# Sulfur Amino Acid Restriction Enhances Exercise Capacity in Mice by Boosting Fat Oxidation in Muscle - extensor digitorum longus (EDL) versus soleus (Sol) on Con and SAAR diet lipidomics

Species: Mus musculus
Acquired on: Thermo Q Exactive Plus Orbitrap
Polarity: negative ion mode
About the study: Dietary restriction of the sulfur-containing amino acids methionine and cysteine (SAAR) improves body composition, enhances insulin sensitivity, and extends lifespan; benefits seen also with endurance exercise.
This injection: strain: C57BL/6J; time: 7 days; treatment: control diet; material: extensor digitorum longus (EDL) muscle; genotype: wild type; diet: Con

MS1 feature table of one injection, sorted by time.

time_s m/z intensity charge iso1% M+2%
1057 681.678 1.3e5 - - -
1057 201.802 9.6e4 - - -
1057 804.293 8.4e4 - - -
1059 477.468 3.8e5 1 37 -
1059 758.939 2.0e5 - - -
1059 592.612 1.8e5 - - -
1059 757.647 1.4e5 - - -
1059 645.561 1.2e5 - - -
1059 737.495 9.9e4 2 72 -
1059 749.493 8.7e4 - - -
1060 832.480 8.2e5 1 44 12
1060 787.658 5.9e5 1 46 -
1060 757.611 4.7e5 - - -
1060 921.695 3.6e5 1 70 -
1060 780.709 1.3e5 - - -
1060 421.204 8.7e4 - - -
1060 605.588 8.1e4 - - -
1061 760.295 2.4e5 1 53 -
1061 725.492 1.9e5 2 71 -
1061 744.277 1.2e5 - - -
1061 748.387 8.0e4 - - -
1063 741.664 8.3e5 - - -
1063 711.671 4.2e5 1 27 -
1063 754.695 2.9e5 1 36 -
1063 967.764 1.0e5 - - -
1063 929.745 8.8e4 - - -
1063 257.176 7.9e4 - - -
1064 591.609 4.0e5 - - -
1064 736.682 1.6e5 - - -
1064 680.660 1.5e5 - - -
1066 801.807 5.4e5 1 60 20
1066 864.805 1.3e5 - - -
1066 617.625 1.3e5 - - -
1066 777.616 1.2e5 - - -
1067 947.710 3.8e5 1 86 -
1067 974.727 1.7e5 1 67 -
1067 922.401 1.6e5 - - -
1067 298.247 8.8e4 - - -
1067 213.113 8.4e4 - - -
1067 834.330 8.4e4 - - -
1068 726.562 3.2e5 1 56 -
1068 993.788 1.1e5 - - -
1068 742.971 9.9e4 - - -
1070 798.395 6.1e5 1 41 35
1070 825.636 1.3e5 - - -
1070 519.348 8.7e4 - - -
1071 707.668 4.1e5 - - -
1071 758.615 2.9e5 - - -
1071 998.767 2.3e5 - - -
1071 639.631 2.0e5 1 49 -
1071 897.697 1.3e5 1 62 -
1071 808.424 1.0e5 - - -
1071 923.403 1.0e5 - - -
1071 787.791 9.4e4 - - -
1071 211.063 8.0e4 - - -
1071 739.008 7.8e4 - - -
1073 831.606 4.7e5 1 61 36
1073 921.739 4.3e5 1 67 21
1073 795.592 3.0e5 1 58 -
1073 958.747 1.6e5 1 71 -
1073 834.604 1.5e5 - - -
1073 827.621 1.3e5 - - -
1073 789.664 9.8e4 - - -
1073 713.585 8.1e4 - - -
1073 491.317 8.0e4 - - -
1074 657.597 1.2e5 - - -
1074 815.822 8.9e4 - - -
1075 708.673 1.8e5 - - -
1075 810.613 8.4e4 - - -
1077 768.711 1.5e5 1 56 -
1077 798.720 1.4e5 - - -
1077 551.338 1.2e5 - - -
1077 491.484 9.7e4 - - -
1078 625.614 1.4e5 - - -
1078 811.732 1.1e5 - - -
1078 389.273 8.9e4 - - -
1078 631.470 8.9e4 - - -
1080 923.710 3.7e5 1 72 44
1080 780.595 2.0e5 - - -
1081 694.673 4.2e5 1 33 -
1081 939.850 1.7e5 1 72 -
1081 815.561 8.0e4 - - -
1082 873.864 1.7e5 1 62 -
1082 913.895 1.3e5 1 64 -
1082 967.883 1.3e5 1 69 -
1082 792.632 1.1e5 - - -
1084 736.682 6.2e5 1 40 -
1084 619.641 4.7e5 1 50 -
1084 976.742 2.1e5 1 71 -
1084 836.456 1.0e5 - - -
1084 255.363 8.0e4 - - -
1084 931.759 8.0e4 - - -
1085 949.726 4.1e5 1 85 63
1085 283.416 8.7e4 - - -
1087 633.619 9.6e4 - - -
1088 957.777 8.2e4 - - -
1089 758.974 1.8e5 1 53 -
1089 742.999 8.7e4 - - -
1091 860.512 5.0e5 1 48 -
1091 808.740 9.4e4 - - -
1092 738.699 5.2e5 - - -
1092 981.860 4.0e5 1 69 -
1092 605.624 2.3e5 1 41 -
1092 460.330 2.0e5 - - -
1092 723.480 1.3e5 2 76 -
1092 723.726 9.8e4 - - -
1094 782.724 3.1e5 1 42 -
1094 950.773 1.8e5 - - -
1094 819.650 1.4e5 - - -
1094 747.981 9.0e4 2 127 -
1094 982.773 8.0e4 - - -
1095 843.854 3.5e5 1 61 -
1095 505.499 3.0e5 1 39 -
1095 697.534 2.4e5 1 60 -
1095 781.585 1.1e5 - - -
1095 906.852 1.1e5 1 60 -
1095 474.286 8.8e4 - - -
1096 997.763 3.5e5 - - -
1096 751.693 1.4e5 - - -
1096 693.554 1.1e5 - - -
1096 698.605 9.5e4 - - -
1096 766.614 9.5e4 - - -
1096 277.145 7.9e4 - - -
1098 271.155 1.1e5 - - -
1098 750.700 8.8e4 - - -
1098 659.671 7.9e4 - - -
1099 950.433 1.8e5 - - -
1099 343.212 8.7e4 - - -
1099 231.124 8.7e4 - - -
1101 826.426 4.6e5 1 43 40
1101 977.796 1.2e5 - - -
1101 976.788 1.2e5 - - -
1102 991.813 1.2e5 - - -
1103 347.171 8.9e4 - - -
1105 915.911 1.5e5 1 53 -
1105 680.979 9.1e4 - - -
1106 760.284 1.8e5 - - -
1106 796.740 1.3e5 1 54 -
1106 752.718 1.3e5 - - -
1106 667.661 1.1e5 - - -
1108 816.574 1.1e5 1 70 -
1108 668.664 8.3e4 - - -
1108 653.645 7.9e4 - - -
1108 955.942 7.9e4 - - -
1109 681.677 1.9e5 1 57 -
1109 989.922 1.7e5 1 64 -
1109 421.204 8.3e4 - - -
1110 758.960 2.0e5 - - -
1110 590.286 1.4e5 - - -
1110 840.533 9.3e4 - - -
1112 764.713 1.5e5 - - -
1113 860.771 1.1e5 - - -
1115 393.172 1.0e5 - - -
1115 285.171 8.2e4 - - -
1116 880.798 8.5e4 - - -
1117 633.656 3.3e5 - - -
1117 383.143 1.4e5 - - -
1117 863.694 1.3e5 - - -
1117 639.465 9.9e4 - - -
1117 934.785 9.6e4 - - -
1117 297.280 9.3e4 - - -
1117 283.111 9.2e4 - - -
1119 888.542 3.5e5 1 43 -
1119 885.901 2.8e5 1 78 -
1119 810.756 2.4e5 1 47 -
1119 409.405 9.8e4 - - -
1120 766.729 2.8e5 1 48 -
1122 634.659 1.8e5 - - -
1122 760.312 1.4e5 - - -
1122 424.178 1.1e5 - - -
1123 661.687 3.8e5 1 58 -
1123 647.672 1.9e5 1 59 -
1123 761.295 9.3e4 - - -
1124 725.563 4.1e5 1 46 -
1124 675.703 2.9e5 1 52 -
1124 533.530 1.1e5 - - -
1126 507.515 7.7e5 1 39 -
1126 660.918 7.9e4 - - -
1127 734.570 9.2e4 - - -
1127 864.488 8.5e4 - - -
1129 881.473 6.4e5 1 48 13
1129 854.457 3.7e5 1 40 42
1129 793.541 1.3e5 - - -
1129 978.464 1.2e5 - - -
1129 957.959 1.0e5 1 67 -
1129 825.627 1.0e5 - - -
1130 709.709 1.4e5 1 59 -
1131 862.787 5.3e5 1 51 27
1131 739.520 1.5e5 - - -
1131 981.770 1.3e5 - - -
1131 761.309 9.6e4 - - -
1131 283.119 9.2e4 - - -
1133 996.790 1.2e5 - - -
1133 824.773 1.1e5 - - -
1133 267.144 8.9e4 - - -
1134 780.747 1.5e5 - - -
1134 223.134 9.3e4 - - -
1134 769.350 8.7e4 - - -
1134 327.218 8.3e4 - - -
1134 301.202 7.9e4 - - -
